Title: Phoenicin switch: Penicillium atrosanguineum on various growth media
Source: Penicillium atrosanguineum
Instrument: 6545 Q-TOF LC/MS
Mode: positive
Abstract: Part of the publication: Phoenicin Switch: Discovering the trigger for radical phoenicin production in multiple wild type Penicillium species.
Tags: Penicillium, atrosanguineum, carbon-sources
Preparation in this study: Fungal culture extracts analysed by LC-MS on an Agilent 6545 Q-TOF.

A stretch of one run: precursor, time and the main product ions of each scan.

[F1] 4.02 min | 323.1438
+++ (>30%): 287.1272
++ (10-30%): 175.0386 269.1162
+ (<10%): 95.0869 109.1007 187.0369 189.0543 203.0328 259.1308 305.1389 323.1472

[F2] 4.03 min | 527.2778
+++ (>30%): 136.0755 199.1422 329.1494
++ (10-30%): 171.1488 362.2064
+ (<10%): 72.0820 86.0932 161.0947 166.0854 196.0956 219.1492 263.1386 281.1545 283.1342 427.1435 490.4608 527.2775

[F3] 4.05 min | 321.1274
+++ (>30%): 303.1222
+ (<10%): 83.0865 117.0711 143.0858 193.0491 275.1256 285.1052

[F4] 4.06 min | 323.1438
+++ (>30%): 287.1278 305.1373 323.1481
++ (10-30%): 269.1186
+ (<10%): 77.0383 95.0470 95.0839 113.0939 123.0423 163.0351 175.0390 189.0557 193.0524 201.0535 207.0661 221.0773 233.0818 241.0789 259.1347 261.1519 305.0986

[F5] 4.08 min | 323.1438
+++ (>30%): 287.1270 305.1373 323.1482
+ (<10%): 173.1293 175.0379 259.1319 261.1478 269.1163

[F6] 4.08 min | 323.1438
+++ (>30%): 269.1165 287.1273
++ (10-30%): 175.0383 305.1363
+ (<10%): 85.0636 95.0846 109.1008 165.0181 187.0390 189.0549 193.0500 203.0294 203.0721 205.0521 217.0515 259.1327

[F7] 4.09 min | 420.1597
+++ (>30%): 234.0914 261.0755 262.0840 289.0692
++ (10-30%): 108.0557 133.0503 135.0775 162.0297 180.0829 181.0766 183.0866 206.0683 207.0767 208.0620 290.0801 307.0862
+ (<10%): 72.0791 129.0681 182.0831 286.1079 318.0777 334.0890

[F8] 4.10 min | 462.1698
+++ (>30%): 199.0866 426.1560
++ (10-30%): 228.0768 444.1658

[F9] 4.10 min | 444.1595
+++ (>30%): 199.0870 228.0758 426.1552
+ (<10%): 171.0900 187.0883 229.0575 362.0960 427.1535

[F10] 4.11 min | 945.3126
+++ (>30%): 484.1583
+ (<10%): 485.1571

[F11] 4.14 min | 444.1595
+++ (>30%): 199.0871 228.0770 426.1561 444.1630
+ (<10%): 144.0815

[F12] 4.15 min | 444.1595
+++ (>30%): 171.0919
++ (10-30%): 199.0862 228.0771
+ (<10%): 154.0656 200.0835

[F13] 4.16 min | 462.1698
+++ (>30%): 199.0866 426.1558
++ (10-30%): 228.0759 444.1664
+ (<10%): 427.1577

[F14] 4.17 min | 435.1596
+++ (>30%): 271.1069 417.1544
++ (10-30%): 186.2211
+ (<10%): 147.0562 187.2259 217.0620 227.1197 243.1094 332.1028 355.1587 399.1396 418.1562 435.1650

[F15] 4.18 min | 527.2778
+++ (>30%): 72.0803 219.1492 247.1439 281.1495
++ (10-30%): 120.0804 182.0814 199.1432 346.2113
+ (<10%): 248.1487 301.1900 380.2153 527.2820

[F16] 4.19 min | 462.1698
+++ (>30%): 199.0864 426.1558
++ (10-30%): 228.0765 444.1657
+ (<10%): 187.0856 427.1595 462.1749

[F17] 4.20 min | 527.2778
+++ (>30%): 72.0805 219.1492 247.1439 281.1499
++ (10-30%): 120.0821 182.0817 346.2112
+ (<10%): 171.1521 199.1447 222.0761 235.1434 263.1367 265.1517 341.3775 380.2205 509.2766 527.2812

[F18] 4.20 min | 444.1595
+++ (>30%): 171.0896 199.0858 228.0774 426.1562 444.1657
++ (10-30%): 279.1127 426.1844
+ (<10%): 267.0792 356.2401 426.3723 427.1456 430.6866

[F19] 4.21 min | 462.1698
+++ (>30%): 199.0862 426.1551 444.1652
++ (10-30%): 228.0761
+ (<10%): 171.0918 200.0901 213.1039 427.1587 462.1757

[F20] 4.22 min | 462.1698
+++ (>30%): 171.0915
++ (10-30%): 199.0862 228.0776
+ (<10%): 144.0798 154.0647 185.1073 240.0761

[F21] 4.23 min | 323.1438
+++ (>30%): 287.1283 305.1385
++ (10-30%): 69.0311 81.0324 95.0840 173.1292 193.0529 207.0620 269.1164 295.1579 305.0987
+ (<10%): 168.0639 199.8546 245.0844 259.1300 261.1478 279.1646 279.1877

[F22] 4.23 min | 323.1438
+++ (>30%): 287.1274
++ (10-30%): 55.0537 175.0400 261.1478 269.1154
+ (<10%): 83.9646 85.0629 93.0693 163.0395 193.0484 199.0395 219.1373 288.1343 305.1369

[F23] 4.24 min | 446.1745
+++ (>30%): 199.0857 230.0909 428.1703
+ (<10%): 400.1754 410.1629 429.1743

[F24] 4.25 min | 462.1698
+++ (>30%): 199.0863 426.1560
++ (10-30%): 213.1016 228.0765 444.1656
+ (<10%): 171.0905 187.0861 445.1588

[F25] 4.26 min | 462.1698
+++ (>30%): 171.0916
++ (10-30%): 199.0870 228.0758
+ (<10%): 144.0799 154.0631 185.1076 213.0997

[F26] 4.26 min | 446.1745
+++ (>30%): 428.1708
++ (10-30%): 199.0870 230.0917
+ (<10%): 147.1113 171.0892 446.1745

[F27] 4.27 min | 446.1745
+++ (>30%): 171.0911 199.0869
++ (10-30%): 230.0910
+ (<10%): 130.0635 154.0628 169.0779 188.0822

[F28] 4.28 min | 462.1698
+++ (>30%): 199.0877 426.1556
++ (10-30%): 171.0935 228.0749 444.1670
+ (<10%): 213.0982 408.1451 427.1584 439.6703 445.1445 462.1715

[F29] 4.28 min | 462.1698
+++ (>30%): 199.0875
++ (10-30%): 213.1009 228.0763 426.1545
+ (<10%): 171.0891 362.0982

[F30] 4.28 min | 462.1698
+++ (>30%): 171.0919 199.0867
++ (10-30%): 185.1078 228.0782
+ (<10%): 40.9598 102.0345 144.1254 154.0668 159.0938 171.0573 172.0941 198.0658 200.0879 240.0768 301.0118

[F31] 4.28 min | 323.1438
+++ (>30%): 287.1283
++ (10-30%): 175.0409 203.0331 217.0511 269.1169
+ (<10%): 107.0485 109.1002 151.0358 152.0625 171.1116 174.0993 189.0552 288.1286 305.1335 323.1477

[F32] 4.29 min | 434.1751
+++ (>30%): 305.1042 348.1093 349.1162 365.1112
++ (10-30%): 186.2217 366.1199 402.1557
+ (<10%): 277.1093 331.0827 332.0901 417.1786

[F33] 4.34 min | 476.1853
+++ (>30%): 458.1821
++ (10-30%): 213.1022
+ (<10%): 246.0871 440.1707

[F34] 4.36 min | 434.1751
+++ (>30%): 186.2219 305.1025 348.1086 403.1636
++ (10-30%): 273.0715 331.0796 349.1161 365.1100 366.1188 402.1547 417.1777
+ (<10%): 168.0332 172.0715 186.2410 241.0847 316.0788 318.0728 334.0928 336.0840 404.1686 406.4574 414.1370

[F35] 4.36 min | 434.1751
+++ (>30%): 186.2212 289.0715 305.1031 331.0812 334.0925 335.0987 348.1077 349.1180 365.1119 403.1633
++ (10-30%): 196.1100 261.0778 273.0757 277.1111 304.0908 319.0801 320.1125 332.0893 345.0916 402.1535 417.1744 434.1794

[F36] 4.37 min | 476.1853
+++ (>30%): 458.1824
++ (10-30%): 213.1019 476.1918
+ (<10%): 440.1699

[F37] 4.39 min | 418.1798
+++ (>30%): 333.0984 350.1237
+ (<10%): 349.1197

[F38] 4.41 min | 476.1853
+++ (>30%): 458.1819
++ (10-30%): 213.1020 440.1694 476.1920

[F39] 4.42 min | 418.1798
+++ (>30%): 333.0977 350.1244
+ (<10%): 349.1128 351.1298

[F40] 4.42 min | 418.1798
+++ (>30%): 119.0245 197.0715 199.0637 261.0783 274.0836 289.0726 333.0981
++ (10-30%): 121.0418 156.0425 184.0381 185.0473 200.0667 215.0808 236.0826 262.0845 273.0726 275.0915 278.0918 290.0811 305.1033 331.0859 332.0872

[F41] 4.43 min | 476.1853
+++ (>30%): 458.1822
++ (10-30%): 213.1030 476.1915
+ (<10%): 186.2215 440.1710

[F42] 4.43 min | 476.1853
+++ (>30%): 185.1074 213.1025
++ (10-30%): 228.0755
+ (<10%): 146.0574 183.0918

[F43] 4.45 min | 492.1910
+++ (>30%): 336.1191 418.1630 492.1978
++ (10-30%): 256.0950
+ (<10%): 213.0980 215.0905 226.0900 228.0795 228.1371 229.0937 259.0910 297.0968 337.1349 368.0692 375.1451 376.1521 419.1690 433.1424 441.1713

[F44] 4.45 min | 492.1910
+++ (>30%): 148.0355 185.1032 226.0804 256.0943 336.1187
++ (10-30%): 56.0481 97.0250 141.1252 143.0486 163.0792 174.1402 199.0882 201.0982 213.0950 215.0449 241.0363 255.0789 297.0968 376.1481 377.1558 405.1477 418.1616

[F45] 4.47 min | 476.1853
+++ (>30%): 458.1815
++ (10-30%): 213.1017 440.1710 476.1908
+ (<10%): 185.1033 186.2214 199.0847 228.0751 242.0935 441.1863 459.1812

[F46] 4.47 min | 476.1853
+++ (>30%): 213.1024
++ (10-30%): 199.0849 242.0927 440.1719 458.1828
+ (<10%): 185.1081 186.2201 201.1027 228.0786 246.0860 270.1213

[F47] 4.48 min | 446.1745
+++ (>30%): 213.1022
++ (10-30%): 185.1072 216.0755 428.1708
+ (<10%): 400.1771 410.1612 429.1742

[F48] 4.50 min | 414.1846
+++ (>30%): 396.1808
++ (10-30%): 150.0906 163.0742 196.0970
+ (<10%): 133.1006 135.0793 173.0974 175.1122 177.0903 201.0927 219.1032 222.0756 350.1707 368.1823 397.1863

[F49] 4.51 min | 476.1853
+++ (>30%): 458.1809
++ (10-30%): 199.0859 213.1010 440.1700
+ (<10%): 186.2191 242.0900 246.0903 458.1296 476.1858

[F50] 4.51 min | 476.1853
+++ (>30%): 213.1020
++ (10-30%): 185.1069 186.2206 187.2253 199.0877 228.0763 246.0872 440.1706 458.1805
+ (<10%): 118.9977 130.0516 163.0749 171.0479 171.0935 214.1033 215.1058 242.0929 369.1173 374.0575 393.0445 412.1416

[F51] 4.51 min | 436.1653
+++ (>30%): 215.1047 241.0833 259.0949
++ (10-30%): 186.2225
+ (<10%): 147.0535 187.2252 218.0774 409.1089 414.2021

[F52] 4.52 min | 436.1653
+++ (>30%): 215.1040 259.0925
++ (10-30%): 241.0811 436.1695
+ (<10%): 43.0177 172.0712 218.0764 287.1098

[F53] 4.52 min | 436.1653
+++ (>30%): 91.0532 150.0928 179.0415 180.0965 187.2253 215.1057 227.0885
++ (10-30%): 86.0612 121.1051 130.1586 136.0754 210.0775 219.0777 227.0477 301.1376
+ (<10%): 135.0659 144.9939

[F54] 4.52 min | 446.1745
+++ (>30%): 185.1076 213.1023 216.0753 428.1703
+ (<10%): 44.0486 136.0754 189.0646 343.1222 410.1615 429.1751

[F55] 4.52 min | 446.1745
+++ (>30%): 185.1069
++ (10-30%): 144.0800 213.1031
+ (<10%): 168.0800

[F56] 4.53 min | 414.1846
+++ (>30%): 396.1793
++ (10-30%): 163.0754 173.0966 196.0967 219.1004
+ (<10%): 135.0805 150.0921 175.1092 177.0914 201.0915 222.0753 278.0988 397.1808 414.1869

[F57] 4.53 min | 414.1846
+++ (>30%): 43.0179 135.0803 150.0912 163.0755 173.0954 177.0905 196.0963 222.0757 396.1796
++ (10-30%): 93.0676 121.0645 165.0540 175.1118 176.0695 201.0915 219.1009
+ (<10%): 123.0436 145.0659 147.0432 191.1060 232.0930 350.1732

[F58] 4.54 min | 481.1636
+++ (>30%): 183.0914 191.0808 401.1615 446.1581
++ (10-30%): 186.0780 211.0853 261.0866 383.1475 427.1428 445.1524 463.1578
+ (<10%): 147.0540 184.0926 185.0704 192.0767 199.0844 227.0833 229.0981 255.0791 256.0773 273.0842 357.1316

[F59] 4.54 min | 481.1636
+++ (>30%): 183.0919 186.0782 191.0812
++ (10-30%): 199.0847 211.0856 227.0830 255.1120 256.0847 273.0854
+ (<10%): 120.0440 158.0826 173.0707 185.1054 197.0723 213.0988 257.0900 314.1327 355.1544 383.1488 401.1597 446.1552 463.1599

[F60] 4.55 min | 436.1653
+++ (>30%): 215.1043 259.0943
+ (<10%): 144.0555 150.0910 172.0742 218.0769 241.0874
